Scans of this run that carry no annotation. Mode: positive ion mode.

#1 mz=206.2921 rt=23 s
115.021 613
115.038 419
115.953 516
125.092 645
141.955 581
145.178 661
148.056 629
159.987 387
166.037 1000
170.112 484
172.801 984
186.953 694
188.122 597

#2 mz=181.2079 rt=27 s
100.932 517
109.039 683
114.891 1000
124.053 850
136.076 767
139.924 567
141.957 650
143.138 200
146.078 700
146.112 833
156.138 450
164.988 617
165.060 317
166.089 784

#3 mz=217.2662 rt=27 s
87.112 792
152.975 830
155.002 830
157.082 717
159.048 925
163.169 1000
174.994 660
175.996 736
176.096 264
176.937 641
181.118 358
197.017 962
201.092 622
207.897 773

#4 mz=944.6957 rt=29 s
206.140 824
242.839 843
330.077 843
354.270 824
438.991 902
453.003 1000
499.871 431
515.177 686
515.407 294
581.035 608
622.702 706
747.214 333
782.737 431
800.954 961
811.988 294
848.855 667
901.956 706
931.016 589

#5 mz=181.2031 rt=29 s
97.966 709
97.980 927
113.026 473
133.026 927
137.966 582
141.954 509
153.075 709
160.098 1000
160.186 327

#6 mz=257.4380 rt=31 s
99.011 269
103.076 194
103.867 157
121.064 336
175.832 313
195.009 373
197.075 239
203.906 187
220.211 351
239.143 1000
240.121 328
255.122 336

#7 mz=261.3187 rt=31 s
132.101 442
151.012 508
164.013 951
173.120 426
176.056 574
181.017 1000
183.100 541
197.131 590
201.855 541
205.087 754
211.004 295
227.942 426
239.047 770
243.134 688

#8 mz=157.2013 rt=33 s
109.064 781
117.935 125
122.950 656
134.174 266
141.089 672
141.962 1000
155.036 641
155.061 687

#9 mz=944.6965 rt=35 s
347.006 1000
404.767 577
416.064 788
454.813 769
538.875 365
616.003 615
682.901 692
702.858 807
704.521 634
738.874 827
750.618 711
770.385 750
795.726 462
804.364 884
837.072 596
839.711 596
857.905 615
922.514 404

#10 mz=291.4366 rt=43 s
102.091 1000
115.956 428
134.892 176
140.101 352
142.124 483
158.116 417
160.131 978
161.135 527
163.976 396
164.065 165
177.814 450
230.893 297
251.974 428
255.985 549
268.839 417
273.217 472
289.221 527

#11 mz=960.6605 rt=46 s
505.540 816
528.295 204
563.818 755
598.758 673
657.525 795
692.689 551
751.331 673
761.415 224
793.051 755
813.763 1000
824.519 653
826.108 469
830.632 959
834.771 734
853.260 633
881.732 979
921.993 755
945.134 734

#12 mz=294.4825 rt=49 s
113.061 426
125.146 223
142.122 257
143.124 304
160.106 230
160.133 1000
223.136 324
235.056 345
239.235 311
251.055 162
257.256 324
274.011 257
275.168 210
279.130 230
279.233 635
290.772 250

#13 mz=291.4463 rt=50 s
85.027 182
95.078 61
111.012 56
133.068 207
142.119 490
144.094 177
144.989 167
160.131 1000
176.932 141
183.084 126
189.158 25
200.062 192
246.153 177
249.183 283
273.217 525
289.150 162

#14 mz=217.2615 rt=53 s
103.882 900
167.922 740
170.991 1000

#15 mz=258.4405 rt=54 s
129.089 722
140.075 944
178.903 593
181.159 889
188.948 685
202.786 1000
226.153 704
243.029 852
256.229 834
256.765 407

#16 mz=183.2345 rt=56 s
76.886 195
97.970 224
98.963 219
121.104 186
125.991 167
126.961 205
129.064 272
140.959 438
141.958 1000
142.963 267
155.069 257
159.975 238
162.996 176
163.945 229
165.009 176
165.070 191
165.088 191
167.066 257

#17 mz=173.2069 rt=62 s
96.083 843
110.007 843
114.093 961
115.038 942
116.105 1000
125.101 823
128.989 863
130.026 274
137.963 1000
155.108 785
158.001 667

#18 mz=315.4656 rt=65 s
131.001 813
142.985 1000
191.096 745
198.987 695
253.107 678
254.149 542
267.911 644
272.266 254
294.019 305
298.983 424

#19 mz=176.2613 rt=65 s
101.959 368
115.944 411
128.950 505
141.959 1000
142.123 558
158.007 474
158.118 379
158.841 274
158.961 884
159.962 379

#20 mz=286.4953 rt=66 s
127.113 833
148.992 550
167.141 733
171.011 717
194.003 1000
205.040 667
205.086 684
206.845 617
233.215 967
242.906 667
242.952 717
243.228 600
247.795 200
248.002 417
248.055 617
248.237 684
267.234 534
283.877 383

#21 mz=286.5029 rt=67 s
134.997 220
156.949 576
167.913 424
168.145 559
190.989 424
224.101 830
226.008 644
243.952 610
266.273 1000
270.961 966
284.293 424

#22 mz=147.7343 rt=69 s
91.087 292
95.022 362
104.852 308
110.973 169
120.109 292
126.043 423
128.957 185
129.117 1000
138.115 415

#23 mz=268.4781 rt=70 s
136.927 380
141.954 370
145.103 340
157.053 510
175.997 380
176.999 330
183.093 1000
193.195 630
229.213 340
238.169 340
266.142 360

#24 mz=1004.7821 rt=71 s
489.029 241
570.942 163
576.002 298
576.914 248
578.813 149
580.643 135
680.652 43
689.034 220
697.599 99
723.750 305
728.522 234
755.110 277
821.905 270
943.989 1000
945.010 354
945.146 206
947.135 113
949.027 291

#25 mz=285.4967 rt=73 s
103.081 768
121.103 786
123.116 821
125.095 982
130.998 857
150.132 696
155.005 821
162.961 875
167.146 804
188.170 1000
192.203 929
207.027 768
220.996 732
226.953 750
248.247 965
269.267 679
269.861 679
283.300 804

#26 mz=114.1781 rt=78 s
79.926 818
96.080 1000
97.955 909

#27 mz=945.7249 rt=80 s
168.037 296
323.197 252
396.676 261
530.765 278
579.915 469
750.302 330
766.988 217
773.321 287
800.082 226
804.619 217
807.889 261
812.091 374
817.998 252
842.533 348
854.866 287
859.135 122
863.555 304
943.995 1000

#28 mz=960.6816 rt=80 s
355.922 531
414.926 531
464.887 408
499.873 633
671.507 102
724.346 1000
724.683 653
753.854 756
843.203 898
846.643 429
884.630 551
889.625 653
910.804 531
925.942 735
944.982 572

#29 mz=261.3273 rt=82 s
136.934 800
198.115 511
243.964 844
245.954 444
259.149 1000
259.201 711

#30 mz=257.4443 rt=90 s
128.997 703
141.959 531
144.136 438
144.963 688
145.146 297
151.863 578
163.081 875
177.892 766
192.840 453
201.158 500
216.909 484
233.948 1000
239.161 797
241.011 719

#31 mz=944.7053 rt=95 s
353.262 667
393.943 491
417.804 439
440.808 790
473.021 386
482.772 684
631.961 684
725.770 790
741.484 1000
750.100 456
771.092 561
790.919 894
836.077 474
844.202 579
850.787 719
855.809 369
858.377 561
925.373 561

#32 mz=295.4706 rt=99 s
115.031 145
117.958 132
142.120 227
146.973 198
160.130 198
161.151 132
205.011 157
206.001 256
226.902 157
235.041 203
239.242 149
255.129 136
255.266 120
257.248 339
280.238 198
293.240 1000
293.278 124
293.902 124

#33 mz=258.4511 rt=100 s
123.015 1000
159.071 800
186.824 660
201.887 480
219.204 680
242.137 980

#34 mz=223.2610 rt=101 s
97.969 750
111.985 904
113.992 750
114.952 807
115.955 904
119.088 1000
125.927 615
164.915 769
171.120 885
180.953 865
182.964 788
183.031 519
192.071 596
197.977 615
200.967 365
201.018 231
201.150 231
211.865 615

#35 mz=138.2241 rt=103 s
98.956 955
120.046 750
128.982 841
136.113 1000

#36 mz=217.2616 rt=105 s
143.170 246
162.845 632
169.036 597
177.031 561
185.993 860
187.924 561
188.069 807
188.094 351
193.056 1000
199.098 667
208.137 561

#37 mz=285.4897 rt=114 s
117.104 1000
162.969 475
187.173 881
193.200 915
201.184 407
212.001 610
215.202 678
225.093 644
259.076 542
268.227 610
283.153 729

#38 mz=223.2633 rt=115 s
95.086 590
117.977 679
130.967 679
139.965 857
165.018 768
171.016 893
171.127 1000
175.027 625
177.006 875
180.948 643
182.985 768
184.982 590
192.002 982
195.068 607
198.140 697
207.062 750
221.019 821
221.074 679

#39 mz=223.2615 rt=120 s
97.965 613
138.962 1000
141.971 629
149.094 226
182.958 742
182.988 726
183.063 500
208.079 726

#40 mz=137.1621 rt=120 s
93.047 642
96.956 660
102.104 773
111.105 962
112.053 226
113.960 830
121.044 1000
135.004 962

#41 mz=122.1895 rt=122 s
95.061 1000
107.073 673
120.043 473
120.065 218

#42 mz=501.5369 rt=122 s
127.039 776
137.064 1000
154.097 621
181.087 655
226.932 689
258.857 689
286.049 879
291.094 621
310.056 672
355.012 845
376.075 621
410.044 776
415.273 638
415.914 586
421.385 741
444.444 827
445.245 862
480.683 638

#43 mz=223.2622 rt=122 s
77.056 630
98.990 407
107.878 703
130.970 679
131.036 531
135.084 519
136.994 778
161.032 481
180.964 457
180.993 605
181.934 654
184.945 1000
200.006 444
201.867 383
204.923 580
204.985 432
205.159 358
221.113 469

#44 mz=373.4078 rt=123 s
141.970 547
205.131 792
226.135 924
242.084 472
242.170 472
265.256 396
290.175 887
299.026 623
311.037 830
313.062 434
315.004 679
327.059 528
335.150 736
355.076 1000

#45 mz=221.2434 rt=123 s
77.971 177
114.986 403
136.022 791
136.106 791
149.027 791
154.982 1000
159.973 661
198.980 742
206.112 823

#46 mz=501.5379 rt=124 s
142.036 944
186.997 759
191.070 796
220.008 703
225.115 537
227.996 1000
247.965 888
248.912 815
295.205 759
316.895 537
350.006 259
354.753 833
364.255 555
415.029 981
426.964 778
443.038 241
457.378 741
478.233 259

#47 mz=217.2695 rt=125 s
128.985 1000
146.081 877
166.056 1000
183.108 694
184.103 816
190.122 612
200.053 531
211.203 1000
215.090 857

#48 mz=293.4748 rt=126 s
111.049 392
123.046 348
139.035 304
141.041 240
152.920 184
160.130 1000
161.136 247
162.993 272
169.052 329
199.029 266
203.043 203
207.060 215
210.887 234
233.076 177
233.149 285
235.048 190
252.038 253
275.268 253

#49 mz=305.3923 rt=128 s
93.909 294
131.128 245
137.059 1000
138.068 385
173.008 294
199.023 245
199.042 273
210.093 266
240.983 343
244.990 280
245.037 343
259.056 343
259.982 294
260.065 336
263.074 280
267.097 301
284.057 329
290.114 322

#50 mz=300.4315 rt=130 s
125.098 176
137.060 1000
148.989 189
169.068 163
169.088 172
185.018 185
207.051 172
208.936 225
213.995 308
219.060 167
220.222 172
239.233 181
257.247 172
259.069 172
262.981 234
268.077 225
273.103 207
298.133 172

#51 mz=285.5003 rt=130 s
133.086 597
147.116 565
182.112 613
187.167 694
193.043 710
194.003 403
197.007 742
212.005 500
224.986 807
238.083 1000
243.011 790
243.045 678
245.006 194
251.119 629
253.093 597
266.006 565
283.151 726

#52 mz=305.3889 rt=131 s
105.073 190
108.053 213
113.056 172
137.058 1000
138.064 416
141.072 208
147.945 190
174.016 253
183.094 190
198.930 181
225.084 185
225.981 222
230.997 226
247.124 190
248.083 176
259.056 195
267.062 267
268.074 231

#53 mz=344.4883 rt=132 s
110.037 202
112.053 184
113.007 154
153.053 491
154.059 171
170.052 193
177.113 206
185.081 1000
221.147 224
231.081 158
250.876 162
251.088 211
261.090 193
261.875 189
286.275 158
323.389 193
327.085 193
327.200 456

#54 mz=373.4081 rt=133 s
195.956 544
211.139 478
223.003 489
272.095 413
287.039 435
304.119 315
313.066 533
325.134 381
327.175 239
333.010 642
339.136 304
342.073 489
347.934 468
358.184 348
361.191 1000
371.108 576

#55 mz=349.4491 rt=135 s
125.059 242
153.051 335
154.071 407
156.088 258
157.081 211
165.875 253
166.068 227
173.080 201
178.998 206
185.082 1000
185.831 294
186.080 217
199.065 211
205.060 201
217.893 222
231.006 196
284.021 381
311.185 211

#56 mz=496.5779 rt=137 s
110.068 420
153.055 1000
174.825 339
185.080 875
199.071 339
209.071 286
227.090 393
258.084 322
283.994 312
293.105 295
295.100 357
295.149 303
306.908 357
311.888 312
404.112 447
405.076 312
462.294 295
484.976 330

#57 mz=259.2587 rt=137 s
113.995 708
133.063 938
147.111 1000
183.099 896
184.102 750
185.004 667
199.096 521
214.150 813
222.181 750
226.154 834
227.017 834
238.126 917
239.128 750
240.188 875
256.077 813
257.069 917
257.098 438
257.247 979

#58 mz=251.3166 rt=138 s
99.044 1000
173.096 653
177.013 959
193.040 571
193.967 551
205.018 980
207.065 714
211.938 694
229.096 959

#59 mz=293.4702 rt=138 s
86.930 415
110.976 447
112.113 521
126.919 596
159.012 500
160.132 1000
160.821 106
161.139 968
184.040 255
185.994 489
189.039 309
193.085 309
236.242 404
236.949 415
273.216 298
274.216 489
282.010 521

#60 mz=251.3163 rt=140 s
123.049 722
128.987 639
132.060 1000
155.071 514
193.965 500
193.995 500
198.124 709
206.019 764
210.048 820

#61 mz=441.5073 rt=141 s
110.068 1000
115.962 754
204.079 590
207.074 902
210.914 623
253.040 557
280.129 443
303.091 443
307.108 721
314.212 246
327.097 574
340.182 590
384.192 262
385.819 869
396.126 754
425.296 525

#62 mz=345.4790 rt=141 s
110.035 236
115.056 236
125.057 344
133.085 318
134.082 229
181.054 255
185.080 592
189.067 268
200.075 344
246.142 248
251.101 287
260.966 255
297.104 325
306.052 287
309.070 229
312.124 255
327.201 1000
328.203 452

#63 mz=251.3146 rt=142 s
112.026 1000
158.970 745
169.130 909
176.038 672
177.008 964
180.966 582
191.983 854
202.049 709
205.090 745
210.117 672
215.025 854
221.953 436
230.112 745
231.164 527
232.075 927
233.092 854
236.124 800
239.052 563

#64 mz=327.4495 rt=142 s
133.100 463
134.089 653
136.077 484
140.070 558
177.113 568
180.081 505
197.075 453
210.086 568
217.084 453
230.034 558
241.145 442
250.981 484
273.052 505
283.174 600
285.275 1000
285.950 442
305.906 558
325.175 516

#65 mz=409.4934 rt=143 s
189.048 830
212.962 793
233.070 736
258.091 698
284.049 623
295.112 1000
316.006 509
316.098 906
317.036 944
333.162 623
335.043 962
355.078 717
369.111 944
369.891 868
395.283 830
407.182 509
407.226 868
407.704 642

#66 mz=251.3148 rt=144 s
111.022 1000
125.104 442
131.004 421
141.002 232
162.991 463
163.125 168
185.043 347
190.998 390
191.956 642
193.083 842
204.122 305
205.010 442
206.008 316
209.032 505
213.970 274
233.070 242
249.103 305
249.150 242

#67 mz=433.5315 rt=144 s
159.118 491
185.051 509
206.188 563
219.132 782
250.115 654
266.975 945
280.972 273
284.123 473
286.970 691
318.987 582
342.969 600
343.110 672
371.232 1000
386.164 527
401.765 745
402.096 818
409.248 709
425.809 709

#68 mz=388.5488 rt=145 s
146.028 177
177.108 177
202.036 263
206.108 233
211.067 172
225.151 159
239.145 172
257.143 185
276.009 185
302.163 164
303.136 172
327.199 177
335.076 185
345.905 164
348.155 203
360.195 159
371.190 172
371.228 1000

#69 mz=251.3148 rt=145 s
115.971 796
123.956 1000
135.079 755
143.057 959
150.974 122
191.937 449
221.044 776
232.075 877
232.124 612
233.241 449

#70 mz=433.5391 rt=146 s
98.977 852
165.001 555
189.886 704
231.055 537
249.088 537
259.897 889
302.129 648
319.909 537
323.219 704
329.011 945
345.158 593
346.245 685
354.063 648
359.109 871
361.121 833
389.137 1000
406.677 908
431.229 723

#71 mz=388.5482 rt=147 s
123.079 326
149.097 333
158.096 312
178.114 362
181.856 362
207.137 326
225.145 362
226.152 326
260.077 326
266.085 333
269.135 319
279.118 326
292.095 312
311.131 333
329.040 326
371.229 1000
372.237 319
379.713 418

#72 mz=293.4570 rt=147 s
115.965 317
123.041 308
139.040 367
158.088 400
160.132 1000
166.071 283
174.069 300
180.097 325
189.057 483
200.872 317
203.932 267
204.999 250
207.874 392
223.941 342
230.949 433
235.101 400
273.218 467
279.075 450

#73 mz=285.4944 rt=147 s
127.072 658
130.065 566
131.106 487
135.038 342
139.111 513
151.005 553
170.157 645
176.902 605
206.903 382
209.199 579
210.115 395
244.236 711
249.151 408
251.092 684
266.257 408
267.157 487
283.104 448
283.150 1000

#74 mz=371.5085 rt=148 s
139.041 547
162.935 797
195.971 562
205.940 578
221.142 516
239.144 797
261.252 641
268.306 797
276.849 1000
283.171 484
310.930 625
327.147 609
335.068 562
336.873 641
339.650 578
355.119 562
355.210 594
369.228 578

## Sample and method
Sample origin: Homo sapiens
Acquired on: maXis
Preparation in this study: Moist swabs (50% ethanol), extracted in ethanol-water (1:1); reverse-phase C18 LC, ESI positive, Bruker maXis Impact MS/MS.
Extract: ethanol-water (1:1)
Material: skin swab
Clinical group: healthy
Method: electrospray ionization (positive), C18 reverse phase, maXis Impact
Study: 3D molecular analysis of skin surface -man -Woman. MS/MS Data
